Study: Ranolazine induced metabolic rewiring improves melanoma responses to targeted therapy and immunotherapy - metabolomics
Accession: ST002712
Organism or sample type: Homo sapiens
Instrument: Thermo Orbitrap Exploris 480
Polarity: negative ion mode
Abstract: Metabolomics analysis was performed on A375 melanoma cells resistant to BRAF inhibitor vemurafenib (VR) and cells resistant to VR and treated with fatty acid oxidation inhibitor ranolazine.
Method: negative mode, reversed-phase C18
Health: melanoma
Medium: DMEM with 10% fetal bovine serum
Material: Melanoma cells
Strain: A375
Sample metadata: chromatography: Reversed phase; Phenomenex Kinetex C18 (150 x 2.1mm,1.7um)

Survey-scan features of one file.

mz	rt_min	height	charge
412.170	2.30	1.8e5	-
248.080	2.30	1.7e5	-
707.401	2.30	1.5e5	-
173.082	2.30	1.0e5	-
492.346	2.30	1.0e5	-
452.294	2.30	9.9e4	-
913.581	2.30	9.8e4	-
227.399	2.30	5.1e5	-
221.155	2.30	4.8e5	-
564.097	2.30	2.6e5	-
194.049	2.30	1.3e5	-
580.866	2.30	1.0e5	-
379.244	2.30	9.2e4	-
647.466	2.30	8.5e4	-
185.118	2.30	7.8e4	-
763.459	2.30	7.2e4	-
507.191	2.30	6.7e4	-
411.234	2.31	1.9e5	-
677.449	2.31	1.1e5	-
389.336	2.31	9.2e4	-
747.939	2.31	7.0e4	-
793.503	2.31	3.0e5	1
790.552	2.31	2.8e5	-
831.502	2.31	2.2e5	1
427.182	2.31	1.8e5	-
534.354	2.31	1.4e5	-
586.532	2.31	9.7e4	-
413.231	2.31	8.9e4	-
589.469	2.31	8.6e4	-
442.266	2.31	6.0e4	-
71.014	2.32	1.7e5	-
132.868	2.32	1.5e5	-
368.193	2.32	1.2e5	-
197.155	2.32	1.0e5	-
103.040	2.32	9.5e4	-
93.824	2.32	7.0e4	-
424.274	2.32	3.1e5	-
464.315	2.32	1.4e5	-
379.147	2.32	1.3e5	-
355.249	2.32	1.3e5	-
590.268	2.32	8.6e4	-
371.280	2.32	8.1e4	-
779.517	2.32	6.8e4	-
240.059	2.32	5.2e4	-
389.293	2.33	5.3e5	-
313.079	2.33	3.7e5	-
552.273	2.33	3.6e5	1
869.517	2.33	3.4e5	-
239.060	2.33	3.1e5	-
341.270	2.33	2.0e5	-
719.149	2.33	1.8e5	-
729.178	2.33	1.6e5	-
424.310	2.33	1.5e5	-
730.179	2.33	1.2e5	1
744.563	2.33	1.0e5	-
156.945	2.33	7.9e4	-
489.269	2.33	7.4e4	-
429.244	2.33	7.0e4	-
722.148	2.33	6.6e4	-
266.151	2.33	5.8e4	-
429.286	2.33	5.3e4	-
256.997	2.33	5.2e4	-
355.285	2.33	9.7e4	-
641.573	2.33	6.9e4	-
201.906	2.33	1.5e5	-
129.976	2.33	1.3e5	-
759.582	2.33	9.4e4	-
146.966	2.34	2.6e5	-
746.168	2.34	1.7e5	1
721.146	2.34	1.4e5	-
643.534	2.34	8.8e4	-
645.450	2.34	8.3e4	-
301.238	2.34	7.0e4	-
521.220	2.34	6.7e4	-
297.244	2.34	5.9e5	1
491.359	2.34	1.8e5	-
267.158	2.34	9.8e4	-
247.170	2.34	8.4e4	-
314.078	2.34	7.6e4	-
449.312	2.34	6.1e4	-
415.270	2.34	5.5e4	-
515.450	2.35	3.5e5	1
319.213	2.35	3.2e5	-
409.273	2.35	3.0e5	-
309.184	2.35	1.1e5	-
411.270	2.35	9.0e4	-
121.944	2.35	7.1e4	-
782.496	2.35	6.4e4	-
419.302	2.35	3.0e5	1
434.320	2.35	1.2e5	-
436.292	2.35	8.9e4	-
285.207	2.35	8.2e4	-
134.047	2.35	5.8e4	-
734.534	2.36	1.4e5	-
114.949	2.36	6.6e4	-
393.313	2.36	5.3e4	-
389.292	2.36	5.7e5	-
907.534	2.36	5.3e5	1
525.201	2.36	4.2e5	-
329.288	2.36	3.2e5	-
769.503	2.36	1.9e5	1
535.413	2.36	1.9e5	-
613.560	2.36	1.8e5	-
399.252	2.36	1.7e5	-
149.010	2.36	1.5e5	-
368.219	2.36	1.4e5	-
182.989	2.36	1.3e5	-
167.038	2.36	1.2e5	-
611.329	2.36	1.1e5	-
814.559	2.36	1.1e5	-
561.438	2.36	9.0e4	-
786.673	2.36	8.6e4	-
117.056	2.36	7.8e4	-
513.238	2.36	7.7e4	-
128.035	2.36	7.3e4	-
277.052	2.36	6.0e4	-
351.195	2.36	5.7e4	-
156.991	2.36	5.6e4	-
748.944	2.36	5.3e4	-
397.254	2.37	4.8e5	-
283.228	2.37	2.3e5	-
91.058	2.37	2.2e5	-
116.926	2.37	2.1e5	-
166.040	2.37	1.8e5	-
423.074	2.37	1.6e5	-
91.170	2.37	1.0e5	-
895.534	2.37	9.8e4	-
545.264	2.37	9.8e4	-
425.071	2.37	9.0e4	-
563.249	2.37	8.6e4	-
901.522	2.37	8.5e4	-
442.266	2.37	7.9e4	-
87.617	2.37	7.7e4	-
495.318	2.37	6.7e4	-
745.567	2.37	6.3e4	-
598.371	2.37	5.6e4	-
789.527	2.37	5.5e4	-
417.286	2.37	5.3e5	-
758.579	2.37	2.3e5	-
92.928	2.37	1.0e5	-
395.239	2.37	1.0e5	-
409.262	2.37	9.6e4	-
427.190	2.37	8.7e4	-
413.231	2.37	7.6e4	-
93.001	2.37	7.4e4	-
149.995	2.37	7.2e4	-
418.271	2.37	6.4e4	-
422.303	2.37	5.6e4	-
365.272	2.37	5.0e4	-
285.244	2.38	1.3e5	-
526.294	2.38	9.4e4	-
257.139	2.38	5.9e4	-
533.352	2.38	4.2e5	-
116.931	2.38	2.4e5	-
403.270	2.38	1.7e5	-
871.551	2.38	1.7e5	1
375.309	2.38	1.4e5	-
389.255	2.38	1.3e5	-
481.302	2.38	1.0e5	-
131.035	2.38	7.8e4	-
330.292	2.38	7.3e4	-
433.317	2.38	5.5e5	-
845.536	2.38	2.8e5	-
846.539	2.38	2.5e5	-
97.328	2.38	1.7e5	-
427.307	2.38	1.2e5	-
174.887	2.38	7.0e4	-
131.990	2.38	6.5e4	-
436.292	2.38	5.9e4	-
647.466	2.38	5.6e4	-
229.145	2.38	5.6e4	-
119.947	2.39	1.8e5	-
327.180	2.39	8.7e4	-
85.029	2.39	7.4e4	-
390.328	2.39	5.5e4	-
549.290	2.39	1.3e5	-
257.212	2.39	1.1e5	-
536.283	2.39	8.0e4	-
528.273	2.40	3.6e5	1
327.254	2.40	2.2e5	-
375.277	2.40	1.4e5	-
507.191	2.40	7.9e4	-
590.339	2.40	7.6e4	-
470.286	2.40	7.2e4	-
344.271	2.40	6.0e4	-
388.155	2.40	1.9e5	-
311.259	2.40	1.2e5	-
231.087	2.40	8.0e4	-
112.955	2.40	6.0e4	-
426.188	2.41	2.0e5	-
418.289	2.41	1.9e5	-
342.173	2.41	1.3e5	-
372.160	2.41	9.5e4	-
521.398	2.41	7.5e4	-
271.119	2.41	7.3e4	-
158.082	2.41	6.3e4	-
98.171	2.41	4.2e5	-
295.228	2.41	1.8e5	-
599.508	2.41	1.6e5	1
95.280	2.41	1.6e5	-
